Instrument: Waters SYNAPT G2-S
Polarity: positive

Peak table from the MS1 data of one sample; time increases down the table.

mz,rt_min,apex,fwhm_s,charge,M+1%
302.078,8.63,3.2e2,168,-,-
149.083,8.63,2.4e2,41,-,-
323.184,8.63,2.3e2,33,-,-
291.229,8.69,2.3e3,15,1,22
361.235,8.69,2.2e3,12,-,-
405.261,8.69,2.0e3,12,-,-
517.336,8.69,6.6e2,32,-,-
508.384,8.69,6.0e2,25,-,-
317.209,8.69,5.9e2,28,-,-
397.324,8.69,4.3e2,23,-,-
344.850,8.69,2.1e2,28,-,-
149.024,8.77,1.9e3,16,-,-
277.214,8.77,1.7e3,20,1,20
300.884,8.77,4.8e2,97,-,-
311.128,8.83,4.6e2,64,-,-
278.903,8.83,2.8e2,84,-,-
222.907,8.83,2.5e2,68,-,-
201.110,8.83,2.0e2,49,-,-
550.432,8.91,1.6e3,25,-,-
295.190,8.91,5.4e2,35,-,-
242.847,8.91,4.7e2,64,-,-
107.968,8.91,2.8e2,105,-,-
262.114,8.91,2.4e2,69,-,-
552.508,8.91,2.1e2,43,-,-
180.113,8.91,1.7e2,28,-,-
321.239,8.97,6.8e2,23,-,-
343.222,8.97,5.9e2,41,-,-
185.890,8.97,4.3e2,88,-,-
770.845,8.97,2.8e2,45,-,-
195.089,8.97,2.5e2,20,-,-
350.267,9.05,2.4e3,16,-,-
313.214,9.05,2.2e3,25,-,-
368.425,9.05,2.1e3,20,-,-
507.330,9.05,1.5e3,20,-,-
362.928,9.05,1.2e3,32,-,-
216.924,9.05,6.3e2,56,-,-
310.835,9.05,4.8e2,16,-,-
128.954,9.05,4.7e2,69,-,-
305.159,9.05,2.8e2,15,-,-
174.091,9.05,2.5e2,23,-,-
692.830,9.05,2.3e2,16,-,-
184.889,9.10,2.5e3,81,-,-
187.127,9.10,1.1e3,123,-,-
216.922,9.10,5.3e2,92,-,-
592.813,9.10,4.3e2,33,-,-
178.122,9.10,4.1e2,51,-,-
601.519,9.10,3.6e2,41,-,-
834.761,9.10,3.3e2,28,-,-
145.105,9.10,3.2e2,63,-,-
702.865,9.10,2.7e2,61,-,-
833.754,9.10,2.6e2,36,-,-
249.049,9.10,2.6e2,20,-,-
259.168,9.10,2.4e2,40,-,-
237.110,9.10,2.1e2,116,-,-
660.805,9.10,2.0e2,35,-,-
305.209,9.10,1.8e2,32,-,-
376.319,9.16,1.3e3,15,-,-
551.503,9.16,6.9e2,20,-,-
242.925,9.16,5.6e2,59,-,-
320.864,9.16,5.5e2,56,-,-
251.124,9.16,4.8e2,51,-,-
420.885,9.16,4.6e2,56,-,-
221.115,9.16,4.4e2,48,-,-
446.888,9.16,3.7e2,64,-,-
290.075,9.16,3.7e2,51,-,-
346.788,9.16,3.3e2,28,-,-
524.823,9.16,3.2e2,41,-,-
322.867,9.16,2.9e2,96,-,-
119.089,9.16,2.5e2,48,-,-
218.920,9.16,2.2e2,64,-,-
603.534,9.24,2.8e3,36,1,53
536.164,9.24,9.5e2,20,1,34
517.370,9.24,7.0e2,28,-,-
352.897,9.24,6.4e2,61,-,-
307.225,9.24,6.3e2,43,-,-
443.298,9.24,5.4e2,36,-,-
317.208,9.24,4.7e2,33,-,-
273.132,9.24,3.9e2,56,-,-
114.092,9.24,3.8e2,115,-,-
345.240,9.24,3.3e2,56,-,-
136.049,9.24,3.2e2,76,-,-
388.850,9.24,2.6e2,48,-,-
326.379,9.24,2.1e2,76,-,-
290.157,9.24,1.9e2,35,-,-
374.303,9.30,1.3e3,20,-,-
305.245,9.30,1.2e3,32,-,-
151.097,9.30,8.7e2,23,-,-
166.084,9.30,6.4e2,87,-,-
252.876,9.30,6.3e2,77,-,-
135.004,9.30,4.4e2,91,-,-
456.838,9.30,3.3e2,43,-,-
225.109,9.30,2.9e2,43,-,-
277.104,9.30,2.4e2,48,-,-
624.849,9.30,2.0e2,44,-,-
171.150,9.38,1.7e3,162,1,16
123.092,9.38,1.2e3,252,-,-
430.913,9.38,1.1e3,77,-,-
199.181,9.38,9.0e2,115,-,-
498.900,9.38,5.6e2,64,-,-
622.471,9.38,5.0e2,28,-,-
149.082,9.38,3.9e2,56,-,-
294.938,9.38,3.6e2,95,-,-
407.280,9.38,3.6e2,32,-,-
291.192,9.38,3.4e2,60,-,-
200.864,9.38,3.4e2,88,-,-
664.515,9.38,3.2e2,49,1,64
263.163,9.38,3.1e2,31,-,-
287.148,9.38,3.1e2,87,-,-
289.126,9.38,3.1e2,83,-,-
106.951,9.38,2.7e2,83,-,-
488.872,9.38,2.3e2,60,-,-
253.140,9.38,2.2e2,48,-,-
405.172,9.38,2.0e2,64,-,-
144.103,9.43,1.8e3,76,-,-
158.965,9.43,1.8e3,107,-,-
261.110,9.43,1.7e3,197,-,-
301.075,9.43,1.3e3,155,-,-
179.064,9.43,1.1e3,123,-,-
282.222,9.43,8.0e2,72,-,-
243.120,9.43,7.9e2,79,-,-
157.084,9.43,7.0e2,78,-,-
220.112,9.43,6.9e2,88,-,-
350.254,9.43,6.4e2,111,-,-
391.283,9.43,5.9e2,24,-,-
255.120,9.43,5.5e2,64,-,-
136.022,9.43,5.3e2,36,-,-
224.030,9.43,5.1e2,56,-,-
193.132,9.43,4.4e2,124,-,-
329.230,9.43,4.3e2,28,-,-
351.153,9.43,4.2e2,41,-,-
150.103,9.43,4.1e2,114,-,-
634.880,9.43,4.0e2,35,-,-
566.888,9.43,3.9e2,100,-,-
121.041,9.43,3.6e2,52,-,-
369.261,9.43,3.1e2,28,-,-
270.978,9.43,2.6e2,44,-,-
349.183,9.43,2.6e2,113,-,-
268.850,9.43,2.5e2,21,-,-
227.091,9.43,1.4e2,31,-,-
226.952,9.51,2.7e3,80,-,-
256.263,9.51,2.7e3,15,-,-
383.276,9.51,1.5e3,24,-,-
362.926,9.51,1.4e3,64,-,-
257.136,9.51,1.2e3,64,-,-
339.250,9.51,8.2e2,12,-,-
319.261,9.51,7.4e2,20,-,-
226.160,9.51,4.8e2,92,-,-
164.119,9.51,4.3e2,28,-,-
359.202,9.51,3.9e2,72,-,-
177.113,9.51,3.6e2,115,-,-
149.108,9.51,2.9e2,63,-,-
167.081,9.51,2.7e2,135,-,-
249.108,9.51,2.4e2,25,-,-
153.114,9.51,2.3e2,84,-,-
281.135,9.51,1.9e2,45,-,-
443.334,9.57,2.8e3,16,1,29
399.308,9.57,2.7e3,28,-,-
487.359,9.57,2.6e3,16,-,-
236.168,9.57,9.0e2,43,1,20
105.955,9.57,8.3e2,114,-,-
239.089,9.57,8.2e2,96,-,-
301.162,9.57,6.4e2,83,-,-
245.137,9.57,5.2e2,84,-,-
138.055,9.57,4.0e2,104,-,-
634.873,9.57,3.7e2,100,-,-
481.313,9.57,3.1e2,23,-,-
191.130,9.57,3.1e2,31,-,-
232.169,9.57,2.7e2,68,-,-
167.119,9.57,2.6e2,110,-,-
151.087,9.57,2.0e2,36,-,-
267.120,9.57,1.9e2,52,-,-
146.981,9.63,5.9e2,87,-,-
335.255,9.63,5.3e2,36,-,-
152.119,9.63,4.8e2,72,-,-
357.203,9.63,4.6e2,23,-,-
207.111,9.63,4.4e2,92,-,-
273.095,9.63,3.5e2,40,-,-
846.697,9.63,3.3e2,24,-,-
245.079,9.63,3.3e2,23,-,-
228.232,9.63,2.5e2,51,-,-
284.295,9.63,2.3e2,51,-,-
155.155,9.63,2.2e2,133,-,-
394.299,9.63,1.8e2,36,-,-
185.115,9.71,8.5e2,48,-,-
139.098,9.71,4.5e2,83,-,-
285.133,9.71,3.5e2,28,-,-
277.174,9.71,2.7e2,28,-,-
277.141,9.71,2.6e2,28,-,-
272.152,9.71,2.0e2,87,-,-
331.209,9.76,6.4e2,87,-,-
231.121,9.76,5.8e2,98,-,-
229.105,9.76,3.7e2,52,-,-
250.179,9.76,3.5e2,142,-,-
195.122,9.76,2.8e2,71,-,-
353.266,9.76,2.7e2,28,-,-
213.146,9.84,8.7e2,185,-,-
545.400,9.84,5.8e2,16,-,-
274.171,9.84,5.6e2,63,-,-
845.698,9.84,4.4e2,107,-,-
373.220,9.84,3.7e2,72,-,-
176.117,9.84,3.7e2,28,-,-
299.110,9.84,3.2e2,83,-,-
241.104,9.84,3.1e2,24,-,-
221.162,9.84,2.9e2,114,-,-
225.112,9.84,2.5e2,75,-,-
203.129,9.84,2.0e2,20,-,-
521.379,9.84,1.5e2,31,-,-
315.178,9.90,9.4e2,72,-,-
501.375,9.90,8.8e2,11,-,-
245.100,9.90,8.5e2,75,-,-
361.246,9.90,3.3e2,39,-,-
221.075,9.90,2.8e2,31,-,-
280.193,9.90,1.8e2,55,-,-
271.152,9.98,1.0e3,235,-,-
261.131,9.98,9.7e2,130,-,-
230.249,9.98,5.9e2,110,-,-
285.130,9.98,4.0e2,122,-,-
104.071,9.98,4.0e2,28,-,-
329.194,9.98,3.7e2,129,-,-
164.107,9.98,3.1e2,68,-,-
281.174,9.98,2.6e2,39,-,-
214.115,9.98,2.6e2,28,-,-
281.077,9.98,2.4e2,48,-,-
351.212,9.98,1.9e2,44,-,-
172.103,9.98,1.4e2,28,-,-
249.184,10.03,7.6e2,20,-,-
136.113,10.03,5.0e2,20,-,-
258.279,10.03,4.4e2,80,-,-
313.162,10.03,3.5e2,100,-,-
291.157,10.03,3.3e2,51,-,-
231.146,10.03,2.7e2,31,-,-
174.103,10.03,2.4e2,166,-,-
187.098,10.09,3.4e2,39,-,-
304.300,10.09,3.1e2,72,-,-
199.096,10.09,3.0e2,28,-,-
308.205,10.09,2.9e2,36,-,-
280.098,10.09,2.6e2,42,-,-
323.146,10.09,2.3e2,47,-,-
258.137,10.09,2.1e2,24,-,-
181.071,10.09,2.1e2,28,-,-
824.779,10.09,2.1e2,28,-,-
272.192,10.09,2.0e2,59,-,-
368.421,10.09,1.8e2,36,-,-
279.160,10.09,1.7e2,44,-,-
279.120,10.09,1.2e2,67,-,-
385.235,10.17,2.8e3,16,-,-
174.128,10.17,9.2e2,125,-,-
363.250,10.17,4.5e2,20,-,-
361.148,10.17,3.9e2,28,-,-
303.142,10.17,2.9e2,24,-,-
135.092,10.17,2.6e2,134,-,-
175.101,10.17,1.6e2,44,-,-
702.860,10.17,1.3e2,34,-,-
689.535,10.17,1.3e2,28,-,-
427.339,10.22,2.8e3,16,-,-
383.313,10.22,2.3e3,28,-,-
339.286,10.22,1.0e3,24,-,-
125.108,10.22,5.0e2,83,-,-
277.178,10.22,2.7e2,52,-,-
206.189,10.22,2.2e2,16,-,-
165.140,10.22,2.0e2,75,-,-
231.085,10.22,1.7e2,52,-,-
549.413,10.30,7.6e2,11,-,-
235.132,10.30,4.0e2,47,-,-
150.092,10.30,3.3e2,86,-,-
134.097,10.30,2.5e2,90,-,-
130.159,10.30,2.3e2,82,-,-
126.066,10.30,2.3e2,39,-,-
368.428,10.30,2.1e2,31,-,-
221.114,10.30,2.1e2,48,-,-
267.157,10.30,2.0e2,63,-,-
174.938,10.30,1.8e2,59,-,-
138.103,10.36,8.1e2,91,-,-
349.271,10.36,6.3e2,16,-,-
317.121,10.36,4.9e2,87,-,-
307.186,10.36,3.6e2,44,-,-
227.126,10.36,3.4e2,141,-,-
703.547,10.36,3.2e2,76,-,-
323.183,10.36,2.5e2,31,-,-
360.362,10.36,1.5e2,69,-,-
524.361,10.44,1.2e3,11,-,-
215.089,10.44,6.5e2,28,-,-
577.372,10.44,6.1e2,11,-,-
187.095,10.44,5.2e2,106,-,-
759.220,10.44,2.7e2,47,-,-
207.124,10.44,1.9e2,71,-,-
158.097,10.49,7.9e2,114,-,-
343.131,10.49,5.3e2,31,-,-
273.095,10.49,3.8e2,114,-,-
345.188,10.49,3.1e2,24,-,-
332.328,10.49,2.7e2,39,-,-
221.117,10.49,2.6e2,23,-,-
321.203,10.49,2.5e2,113,-,-
302.079,10.49,2.4e2,46,-,-
295.152,10.49,2.3e2,106,-,-
263.161,10.49,2.3e2,55,-,-
192.139,10.49,2.2e2,75,-,-
308.194,10.49,1.8e2,39,-,-
831.742,10.49,1.5e2,36,-,-
305.157,10.55,3.8e2,34,-,-
138.092,10.55,3.4e2,99,-,-
242.923,10.55,3.2e2,20,-,-
271.117,10.55,3.1e2,19,-,-
184.110,10.55,2.0e2,34,-,-
214.255,10.55,1.5e2,31,-,-
258.279,10.63,2.9e2,97,-,-
310.204,10.63,2.9e2,55,-,-
149.025,10.63,2.7e2,24,-,-
493.351,10.63,2.1e2,52,-,-
283.222,10.63,2.0e2,20,-,-
137.072,10.63,1.6e2,24,-,-
126.086,10.63,1.6e2,28,-,-
311.127,10.68,1.5e3,19,-,-
553.381,10.68,6.8e2,16,-,-
172.112,10.68,3.2e2,83,-,-
429.239,10.68,2.7e2,46,-,-
498.903,10.68,2.7e2,44,-,-
221.076,10.68,2.6e2,28,-,-
302.165,10.68,2.0e2,28,-,-
601.518,10.68,1.8e2,20,-,-
294.175,10.68,1.7e2,36,-,-
177.140,10.68,1.6e2,28,-,-
280.095,10.68,1.5e2,23,-,-
220.206,10.68,1.5e2,28,-,-
285.205,10.76,4.0e2,105,-,-
207.099,10.76,3.6e2,39,-,-
550.626,10.76,2.7e2,32,-,-
194.131,10.76,2.0e2,39,-,-
275.164,10.76,1.6e2,58,-,-
326.379,10.76,1.6e2,34,-,-
378.898,10.76,1.5e2,35,-,-
279.157,10.82,4.0e2,55,-,-
270.979,10.82,1.6e2,39,-,-
107.074,10.82,1.4e2,24,-,-
301.164,10.89,8.1e2,28,-,-
277.177,10.89,3.4e2,38,-,-
259.152,10.89,3.3e2,118,-,-
216.126,10.89,3.1e2,94,-,-
126.078,10.89,3.0e2,19,-,-
253.141,10.89,2.6e2,51,-,-
317.117,10.89,2.4e2,35,-,-
801.690,10.89,2.1e2,46,-,-
219.112,10.95,1.4e2,69,-,-
180.081,10.95,1.4e2,40,-,-
582.400,11.01,1.2e3,19,2,47
797.628,11.01,2.0e2,46,-,-
166.121,11.01,1.8e2,30,-,-
421.331,11.08,3.7e2,16,-,-
108.082,11.08,3.2e2,149,-,-
308.208,11.08,3.0e2,74,-,-
293.208,11.08,3.0e2,97,-,-
717.562,11.08,2.8e2,24,-,-
175.099,11.08,2.5e2,74,-,-
190.108,11.08,2.0e2,110,-,-
252.197,11.08,2.0e2,102,-,-
307.225,11.08,1.9e2,38,-,-
271.113,11.08,1.8e2,26,-,-
325.162,11.08,1.8e2,35,-,-
109.077,11.13,5.1e2,273,-,-
289.126,11.13,3.0e2,38,-,-
429.318,11.13,2.7e2,77,-,-
304.300,11.13,2.5e2,134,-,-
214.114,11.13,2.3e2,71,-,-
191.129,11.13,2.3e2,55,-,-
243.136,11.13,1.7e2,30,-,-
211.096,11.13,1.6e2,97,-,-
579.527,11.13,1.6e2,63,-,-
338.109,11.13,1.6e2,79,-,-
181.134,11.13,1.4e2,58,-,-
201.110,11.21,4.5e2,69,-,-
245.134,11.21,4.1e2,24,-,-
180.114,11.21,3.5e2,53,-,-
772.614,11.21,3.3e2,53,-,-
200.238,11.21,3.1e2,27,-,-
139.087,11.21,3.1e2,74,-,-
151.123,11.21,2.8e2,168,-,-
265.138,11.21,2.4e2,36,-,-
311.148,11.21,1.6e2,59,-,-
611.421,11.27,7.8e2,15,-,-
164.144,11.27,3.4e2,23,-,-
824.758,11.27,2.8e2,91,-,-
167.093,11.27,2.7e2,22,-,-
171.063,11.27,2.3e2,55,-,-
312.259,11.27,2.3e2,62,-,-
413.320,11.27,2.0e2,31,-,-
199.094,11.27,2.0e2,77,-,-
124.076,11.27,1.8e2,24,-,-
263.198,11.27,1.5e2,66,-,-
307.187,11.32,3.6e2,19,-,-
151.098,11.32,2.7e2,102,-,-
277.143,11.32,1.9e2,16,-,-
351.155,11.32,1.9e2,36,-,-
220.207,11.32,1.5e2,36,-,-
125.083,11.40,1.7e3,268,1,9
771.609,11.40,5.5e2,58,-,-
231.137,11.40,2.5e2,74,-,-
190.099,11.40,2.2e2,95,-,-
267.159,11.40,2.2e2,44,-,-
262.178,11.40,2.2e2,52,-,-
257.099,11.40,2.1e2,27,-,-
